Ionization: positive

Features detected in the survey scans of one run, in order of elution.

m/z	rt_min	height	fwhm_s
102.090	2.77	1.9e1	4
186.961	2.79	2.7e1	5
130.967	2.81	4.5e1	27
158.007	2.81	1.4e1	3
145.931	2.83	1.1e1	5
139.016	2.83	7.1e0	7
159.971	2.84	8.1e0	3
186.956	2.86	2.6e1	5
114.974	2.89	7.7e0	3
275.877	2.89	6.1e0	3
115.968	2.90	1.2e1	5
111.019	2.91	2.3e1	11
135.103	2.92	2.2e1	4
319.139	2.93	4.1e1	3
154.999	2.94	2.2e1	4
117.933	2.94	7.1e0	10
186.960	2.95	2.6e1	9
110.017	2.95	9.1e0	11
115.971	2.95	7.1e0	5
112.958	2.96	1.0e1	4
149.953	2.97	7.3e0	2
102.093	2.98	2.4e1	15
139.021	2.98	8.1e0	6
128.953	3.00	4.5e1	13
145.927	3.01	8.1e0	3
117.936	3.02	1.2e1	3
100.510	3.02	9.1e0	10
111.981	3.03	1.4e1	8
143.953	3.03	7.1e0	4
298.101	3.04	4.7e1	3
236.947	3.04	7.1e0	4
158.000	3.05	1.1e1	6
102.096	3.06	2.1e1	5
114.974	3.07	1.3e1	2
231.172	3.08	3.8e1	2
159.962	3.08	1.4e1	5
229.160	3.09	4.6e1	6
115.962	3.09	1.3e1	11
130.968	3.10	4.3e1	11
143.959	3.12	8.1e0	3
